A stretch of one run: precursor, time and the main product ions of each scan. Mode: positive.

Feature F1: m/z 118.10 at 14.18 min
STRONG: m/z 58.065
MEDIUM: m/z 76.932 72.938 71.928 59.932 59.071
WEAK: m/z 61.928 57.937 55.934

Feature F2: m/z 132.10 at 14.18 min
STRONG: m/z 103.957 62.929
MEDIUM: m/z 102.953
WEAK: m/z 90.901 84.939 63.929 61.925

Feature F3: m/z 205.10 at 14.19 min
STRONG: m/z 123.081
MEDIUM: m/z 149.022 129.067
WEAK: m/z 145.099 121.026 67.054

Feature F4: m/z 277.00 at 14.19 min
STRONG: m/z 235.170
MEDIUM: m/z 179.107 57.070
WEAK: m/z 219.137 217.158 177.093 159.115

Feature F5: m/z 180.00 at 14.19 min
STRONG: m/z 100.962 98.958 91.060
MEDIUM: m/z 119.085

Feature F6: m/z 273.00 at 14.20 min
STRONG: m/z 182.876 175.105 164.871 119.087 117.068 105.071 67.052

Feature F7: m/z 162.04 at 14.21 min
STRONG: m/z 116.070 73.028
MEDIUM: m/z 146.095 144.066 129.072 116.053 78.043 70.064
WEAK: m/z 134.069 126.972 57.938 57.932

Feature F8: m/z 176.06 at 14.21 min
STRONG: m/z 160.106 130.068 80.057
MEDIUM: m/z 159.095 91.053 77.034

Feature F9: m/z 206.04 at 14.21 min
STRONG: m/z 124.087
MEDIUM: m/z 146.113 146.101

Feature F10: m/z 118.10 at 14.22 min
STRONG: m/z 58.065
MEDIUM: m/z 76.931 72.941 61.928 59.931 59.076 59.071

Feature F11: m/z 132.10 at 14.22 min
STRONG: m/z 62.929
MEDIUM: m/z 116.057 103.952 91.054 73.029 61.925
WEAK: m/z 103.961

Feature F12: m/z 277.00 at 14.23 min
STRONG: m/z 235.171
MEDIUM: m/z 184.991 179.108 159.120 141.069 129.071 128.965 121.100 117.067 105.064 95.086 93.066
WEAK: m/z 240.992 197.017 179.098 148.000 119.085 81.066 79.053 57.069 53.035

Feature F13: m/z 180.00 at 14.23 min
STRONG: m/z 128.970 123.970 122.974 120.089 118.065 115.058 108.080 105.069 103.054 79.057 57.932
MEDIUM: m/z 105.029

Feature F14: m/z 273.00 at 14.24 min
STRONG: m/z 184.071 109.104
MEDIUM: m/z 100.076 56.048

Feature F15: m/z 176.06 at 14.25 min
STRONG: m/z 120.086 116.058
MEDIUM: m/z 134.106 91.049

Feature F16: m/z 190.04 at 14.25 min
STRONG: m/z 148.908

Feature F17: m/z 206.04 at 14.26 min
STRONG: m/z 124.083 123.085 105.066 92.052
MEDIUM: m/z 160.123 145.096

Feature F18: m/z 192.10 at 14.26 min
STRONG: m/z 139.003 92.998 56.965 55.054
MEDIUM: m/z 131.046

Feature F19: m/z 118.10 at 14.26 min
STRONG: m/z 58.065
MEDIUM: m/z 76.933 59.930 59.072
WEAK: m/z 72.936 61.927 55.933

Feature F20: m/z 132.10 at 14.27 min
STRONG: m/z 103.956 62.928

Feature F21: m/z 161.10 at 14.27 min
STRONG: m/z 161.098 133.063 91.054
MEDIUM: m/z 146.086 90.049 79.059
WEAK: m/z 127.057 90.041 73.930 55.934 51.024

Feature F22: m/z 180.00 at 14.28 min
STRONG: m/z 119.083 116.061

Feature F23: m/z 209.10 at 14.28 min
STRONG: m/z 163.125 152.084
MEDIUM: m/z 137.061 132.901 121.104 117.073 69.069 55.052

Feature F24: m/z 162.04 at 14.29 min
STRONG: m/z 73.027
MEDIUM: m/z 146.096 116.070 70.067 57.937
WEAK: m/z 116.080

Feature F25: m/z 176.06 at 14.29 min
STRONG: m/z 160.116 134.958

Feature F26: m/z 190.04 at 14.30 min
STRONG: m/z 131.897

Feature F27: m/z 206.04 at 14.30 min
STRONG: m/z 150.024 149.029 124.084 73.025
MEDIUM: m/z 121.027

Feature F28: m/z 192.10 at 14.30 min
STRONG: m/z 192.166

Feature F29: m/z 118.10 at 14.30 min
STRONG: m/z 58.064
MEDIUM: m/z 76.933 61.926 59.930 59.071
WEAK: m/z 71.929

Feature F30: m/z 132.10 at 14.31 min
STRONG: m/z 62.928
MEDIUM: m/z 103.955 61.928

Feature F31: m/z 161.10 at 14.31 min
STRONG: m/z 133.098 133.061 91.058

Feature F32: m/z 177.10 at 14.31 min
STRONG: m/z 149.023

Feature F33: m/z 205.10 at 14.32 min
STRONG: m/z 149.023 123.078 121.025

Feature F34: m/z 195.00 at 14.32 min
STRONG: m/z 163.076 149.059 95.052 77.038
MEDIUM: m/z 167.072 121.025 93.032

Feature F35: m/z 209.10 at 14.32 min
STRONG: m/z 165.062

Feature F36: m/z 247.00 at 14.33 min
STRONG: m/z 247.227

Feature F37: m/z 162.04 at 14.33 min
STRONG: m/z 116.074
MEDIUM: m/z 73.028 70.061

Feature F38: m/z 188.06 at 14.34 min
STRONG: m/z 128.961

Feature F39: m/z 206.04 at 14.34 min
STRONG: m/z 150.027 124.088

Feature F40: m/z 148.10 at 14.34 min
STRONG: m/z 102.952

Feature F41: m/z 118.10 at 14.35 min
STRONG: m/z 58.066
MEDIUM: m/z 59.073

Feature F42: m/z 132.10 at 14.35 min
STRONG: m/z 62.933

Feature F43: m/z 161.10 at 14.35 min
STRONG: m/z 121.064

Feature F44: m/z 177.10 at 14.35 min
STRONG: m/z 149.026
MEDIUM: m/z 65.041 59.051

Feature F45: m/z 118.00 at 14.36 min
STRONG: m/z 58.066

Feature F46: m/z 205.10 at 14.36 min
STRONG: m/z 149.024 123.083
MEDIUM: m/z 121.030

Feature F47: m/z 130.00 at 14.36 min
STRONG: m/z 60.939

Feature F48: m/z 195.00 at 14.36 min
STRONG: m/z 167.071 95.049
MEDIUM: m/z 121.035 121.030 77.035 65.046

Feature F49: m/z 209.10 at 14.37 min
STRONG: m/z 152.095 109.066 79.055

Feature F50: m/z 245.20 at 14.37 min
STRONG: m/z 77.040

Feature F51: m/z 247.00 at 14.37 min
STRONG: m/z 247.243
MEDIUM: m/z 247.173

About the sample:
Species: Mus musculus
MS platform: ABI Sciex 5600 TripleTOF
Preparation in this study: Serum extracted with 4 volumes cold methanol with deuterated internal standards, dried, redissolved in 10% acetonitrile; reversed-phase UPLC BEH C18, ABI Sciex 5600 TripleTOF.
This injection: genotype: Ahr heterozygous (Ahr+/-); treatment: none (chow diet); material: serum; chromatography: Reversed phase; ACQUITY UPLC BEH C18 (100 x 2.1mm,1.7um)
Data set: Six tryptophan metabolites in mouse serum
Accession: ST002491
